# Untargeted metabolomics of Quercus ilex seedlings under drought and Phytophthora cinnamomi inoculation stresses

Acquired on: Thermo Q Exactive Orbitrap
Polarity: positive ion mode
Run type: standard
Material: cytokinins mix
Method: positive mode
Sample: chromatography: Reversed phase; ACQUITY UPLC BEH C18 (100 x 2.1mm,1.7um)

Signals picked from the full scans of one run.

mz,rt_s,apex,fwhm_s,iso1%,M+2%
267.193,767,3.6e5,13,-,-
124.937,768,6.0e5,78,-,-
155.032,768,5.0e5,18,-,-
498.850,768,7.5e5,55,-,-
143.038,768,5.4e5,75,-,-
244.901,768,5.3e5,90,-,-
123.091,768,5.1e5,102,-,-
436.828,768,4.9e5,35,-,-
510.833,768,3.9e5,9,-,-
656.806,768,3.4e5,6,-,-
86.096,769,4.7e5,114,-,-
278.893,769,2.8e5,6,-,-
118.086,770,3.6e5,13,-,-
269.097,771,1.3e6,97,-,-
155.104,771,9.8e5,96,-,-
284.889,771,8.4e5,53,-,-
193.131,771,5.4e5,85,-,-
312.888,771,5.2e5,105,-,-
201.097,771,5.0e5,27,-,-
186.912,771,4.4e5,98,-,-
311.255,771,4.3e5,16,-,-
340.932,771,4.3e5,12,-,-
346.910,771,4.2e5,53,-,-
267.032,771,4.1e5,32,-,-
588.819,771,4.1e5,12,-,-
104.010,771,3.6e5,4,-,-
316.870,771,3.4e5,15,-,-
278.923,772,1.1e6,64,-,-
127.048,772,5.6e5,124,-,-
227.089,772,5.0e5,144,-,-
331.209,772,4.7e5,6,-,-
101.099,772,2.7e5,5,-,-
113.096,773,4.4e5,11,-,-
201.037,773,4.0e5,12,-,-
281.172,773,3.7e5,6,-,-
201.102,774,1.2e6,26,-,-
237.109,774,6.7e5,126,-,-
374.858,774,5.3e5,67,-,-
352.876,774,4.8e5,58,-,-
269.009,774,3.6e5,7,-,-
